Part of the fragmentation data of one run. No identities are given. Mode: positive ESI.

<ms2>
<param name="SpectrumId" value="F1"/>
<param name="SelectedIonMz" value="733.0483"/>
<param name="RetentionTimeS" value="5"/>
<mz>622.0283 644.0074 377.0191 149.0121 131.0005 167.0197 623.0244</mz>
<h>1.000 0.467 0.270 0.191 0.171 0.139 0.107</h>
</ms2>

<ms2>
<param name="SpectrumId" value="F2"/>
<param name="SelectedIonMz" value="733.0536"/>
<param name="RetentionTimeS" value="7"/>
<mz>622.0299 377.0184 644.0092 149.0103 131.0023 623.0337 167.0219 386.0180</mz>
<h>1.000 0.599 0.456 0.327 0.245 0.206 0.164 0.148</h>
</ms2>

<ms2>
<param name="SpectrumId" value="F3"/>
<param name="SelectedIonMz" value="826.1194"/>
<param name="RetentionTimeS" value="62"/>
<mz>622.0292 188.0717 623.0316 205.0978 203.0532 621.9521 189.0720 206.1006 540.0009 644.0099</mz>
<h>1.000 0.234 0.148 0.131 0.043 0.035 0.034 0.028 0.022 0.021</h>
</ms2>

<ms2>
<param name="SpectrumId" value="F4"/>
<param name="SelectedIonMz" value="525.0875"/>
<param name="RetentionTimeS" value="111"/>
<mz>525.0899 410.0650 392.0493 412.0542 363.0353 182.0216 411.0700 180.0208</mz>
<h>1.000 0.283 0.118 0.108 0.103 0.087 0.066 0.049</h>
</ms2>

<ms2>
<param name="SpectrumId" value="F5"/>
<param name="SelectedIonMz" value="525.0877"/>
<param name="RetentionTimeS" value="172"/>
<mz>525.0898 410.0611 412.0585 363.0380 182.0194 392.0522 411.0664 341.0583</mz>
<h>1.000 0.355 0.182 0.099 0.069 0.052 0.047 0.046</h>
</ms2>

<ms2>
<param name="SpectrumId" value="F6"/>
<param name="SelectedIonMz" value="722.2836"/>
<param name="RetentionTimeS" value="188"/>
<mz>453.2190 125.0598 454.2205 307.1628 203.0895 143.0727 173.1409 248.1118 126.0638 85.0299</mz>
<h>1.000 0.352 0.233 0.212 0.104 0.064 0.062 0.052 0.049 0.046</h>
</ms2>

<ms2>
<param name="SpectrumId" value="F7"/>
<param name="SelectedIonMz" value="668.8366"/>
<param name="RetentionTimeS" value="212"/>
<mz>622.0292 136.0747 283.1440 642.3555 623.0321 311.1388 120.0800 643.3548 284.1485 304.1653</mz>
<h>1.000 0.408 0.274 0.272 0.221 0.171 0.150 0.099 0.075 0.062</h>
</ms2>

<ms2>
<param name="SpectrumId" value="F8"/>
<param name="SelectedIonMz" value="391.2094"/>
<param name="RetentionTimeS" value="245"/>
<mz>391.2097 373.1980</mz>
<h>1.000 0.285</h>
</ms2>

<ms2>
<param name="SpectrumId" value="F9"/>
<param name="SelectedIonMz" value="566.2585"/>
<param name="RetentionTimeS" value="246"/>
<mz>566.2571 506.2357 507.2417 508.2385 147.1153 344.1817 422.2031 193.1203</mz>
<h>1.000 0.661 0.181 0.045 0.023 0.021 0.014 0.014</h>
</ms2>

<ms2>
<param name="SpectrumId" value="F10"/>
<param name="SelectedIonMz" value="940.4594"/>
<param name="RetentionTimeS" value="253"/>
<mz>301.1877 940.4595 302.1912 311.1704 197.1294 169.1331 610.2879 400.2547 204.1353 593.2620</mz>
<h>1.000 0.874 0.174 0.132 0.110 0.108 0.097 0.088 0.071 0.061</h>
</ms2>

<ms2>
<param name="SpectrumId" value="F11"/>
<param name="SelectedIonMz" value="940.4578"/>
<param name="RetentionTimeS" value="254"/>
<mz>301.1865 940.4536 302.1898 169.1338 400.2580 197.1295 311.1693 204.1355 611.2816 931.9435</mz>
<h>1.000 0.625 0.163 0.132 0.096 0.069 0.060 0.057 0.053 0.050</h>
</ms2>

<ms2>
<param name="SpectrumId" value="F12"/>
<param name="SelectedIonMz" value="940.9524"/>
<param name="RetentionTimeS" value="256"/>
<mz>301.1880 940.9474 302.1903 204.1340 197.1308 169.1320 120.0819 311.1712 400.2567 611.2861</mz>
<h>1.000 0.424 0.165 0.106 0.087 0.082 0.080 0.079 0.071 0.053</h>
</ms2>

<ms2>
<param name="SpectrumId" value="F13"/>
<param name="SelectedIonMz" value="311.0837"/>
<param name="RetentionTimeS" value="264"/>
<mz>156.0782 156.0127 108.0454 311.0838 92.0505 245.1056 154.0632 218.0255 155.0701 157.0813</mz>
<h>1.000 0.392 0.343 0.235 0.165 0.128 0.098 0.089 0.081 0.076</h>
</ms2>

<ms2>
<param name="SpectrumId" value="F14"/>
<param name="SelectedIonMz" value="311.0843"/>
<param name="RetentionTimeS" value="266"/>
<mz>156.0782 156.0130 108.0453 92.0505 311.0838 154.0623 245.1056 218.0249 155.0700 173.0603</mz>
<h>1.000 0.377 0.363 0.197 0.174 0.116 0.103 0.079 0.077 0.075</h>
</ms2>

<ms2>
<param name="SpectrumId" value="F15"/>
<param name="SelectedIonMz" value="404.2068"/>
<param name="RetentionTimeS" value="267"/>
<mz>344.1853 404.2069 345.1889 147.1182 346.1943</mz>
<h>1.000 0.806 0.221 0.029 0.028</h>
</ms2>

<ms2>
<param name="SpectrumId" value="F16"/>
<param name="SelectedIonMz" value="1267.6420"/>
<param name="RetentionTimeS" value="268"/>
<mz>423.3650 424.3669 163.0610 441.3754 405.3548 145.0500 147.0661 599.4007 325.1121 442.3776</mz>
<h>1.000 0.395 0.385 0.365 0.229 0.210 0.175 0.163 0.156 0.137</h>
</ms2>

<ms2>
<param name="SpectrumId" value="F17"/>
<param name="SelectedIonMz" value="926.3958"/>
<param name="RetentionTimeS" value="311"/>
<mz>269.0928 515.2309 398.1517 251.0799 560.2502 431.1434 270.0967 722.3021 516.2382 416.1599</mz>
<h>1.000 0.352 0.185 0.181 0.178 0.164 0.159 0.121 0.101 0.090</h>
</ms2>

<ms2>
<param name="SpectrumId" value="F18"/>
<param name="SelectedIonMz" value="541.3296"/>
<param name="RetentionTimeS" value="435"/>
<mz>539.3190 485.2640 104.1071 339.2889 486.2661 146.9822 541.3276 184.0745 504.3440 337.2062</mz>
<h>1.000 0.646 0.289 0.130 0.124 0.110 0.103 0.099 0.068 0.048</h>
</ms2>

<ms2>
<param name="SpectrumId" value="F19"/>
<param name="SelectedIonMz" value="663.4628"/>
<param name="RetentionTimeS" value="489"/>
<mz>663.4667 184.0738 519.4061 622.0336 503.4081 520.4150 521.4156 291.2294</mz>
<h>1.000 0.367 0.083 0.058 0.034 0.031 0.030 0.028</h>
</ms2>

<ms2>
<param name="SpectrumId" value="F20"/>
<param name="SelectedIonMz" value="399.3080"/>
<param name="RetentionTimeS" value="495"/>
<mz>399.3083 175.0164 231.0755 184.0766 311.2931 133.9702</mz>
<h>1.000 0.157 0.071 0.058 0.056 0.044</h>
</ms2>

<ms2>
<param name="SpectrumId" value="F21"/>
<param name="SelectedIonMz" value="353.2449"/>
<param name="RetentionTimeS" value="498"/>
<mz>184.0731 125.0000 86.0970 296.3281 284.1846 104.1059 98.9845 266.1660</mz>
<h>1.000 0.203 0.119 0.084 0.071 0.054 0.049 0.047</h>
</ms2>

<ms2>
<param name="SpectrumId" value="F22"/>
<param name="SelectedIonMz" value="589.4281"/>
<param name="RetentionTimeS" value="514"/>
<mz>411.3610 589.4282 412.3674 587.5477 558.0139 429.3724 586.0466 413.3748 81.0660 411.2813</mz>
<h>1.000 0.426 0.328 0.198 0.071 0.069 0.040 0.031 0.027 0.025</h>
</ms2>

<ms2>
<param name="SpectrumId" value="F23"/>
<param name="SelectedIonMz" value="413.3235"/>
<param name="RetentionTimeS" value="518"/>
<mz>413.3236 337.2072 338.2061</mz>
<h>1.000 0.103 0.055</h>
</ms2>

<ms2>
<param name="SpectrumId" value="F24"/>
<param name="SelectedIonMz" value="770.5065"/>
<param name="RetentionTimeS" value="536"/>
<mz>184.0731 595.4719 752.5214 753.5259 185.0758 337.2719 629.4761 596.4762 597.4850 630.4815</mz>
<h>1.000 0.106 0.099 0.082 0.073 0.068 0.064 0.050 0.041 0.039</h>
</ms2>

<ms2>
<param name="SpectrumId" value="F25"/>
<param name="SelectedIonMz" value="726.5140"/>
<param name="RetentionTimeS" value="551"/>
<mz>184.0734 726.5114 306.2787 307.2831</mz>
<h>1.000 0.245 0.090 0.082</h>
</ms2>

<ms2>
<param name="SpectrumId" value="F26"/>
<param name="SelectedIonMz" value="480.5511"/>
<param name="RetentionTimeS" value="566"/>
<mz>480.5483 256.2654</mz>
<h>1.000 0.033</h>
</ms2>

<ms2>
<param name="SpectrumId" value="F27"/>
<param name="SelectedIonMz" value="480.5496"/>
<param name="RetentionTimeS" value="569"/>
<mz>480.5496 464.5131 478.3913 478.5330 256.2692</mz>
<h>1.000 0.052 0.050 0.046 0.028</h>
</ms2>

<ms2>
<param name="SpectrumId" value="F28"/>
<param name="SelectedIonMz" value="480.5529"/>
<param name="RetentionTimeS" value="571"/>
<mz>480.5480 464.5124 256.2644 478.5367</mz>
<h>1.000 0.046 0.036 0.035</h>
</ms2>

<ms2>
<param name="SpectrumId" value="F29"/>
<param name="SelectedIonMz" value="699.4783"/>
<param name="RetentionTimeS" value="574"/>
<mz>699.4742 184.0735 696.6304 697.6190 599.5178</mz>
<h>1.000 0.109 0.073 0.065 0.048</h>
</ms2>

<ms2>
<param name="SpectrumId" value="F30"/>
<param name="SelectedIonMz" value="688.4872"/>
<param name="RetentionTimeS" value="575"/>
<mz>508.4735 509.4753 526.4824 282.2791 527.4864 244.2273 264.2701 490.4631 510.4796 247.2432</mz>
<h>1.000 0.414 0.314 0.196 0.132 0.105 0.091 0.073 0.064 0.043</h>
</ms2>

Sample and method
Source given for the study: food metagenome
Acquired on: maXis
Sample: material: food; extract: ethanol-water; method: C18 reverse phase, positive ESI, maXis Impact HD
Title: GFOP - Food - Plate1-26;28
Repository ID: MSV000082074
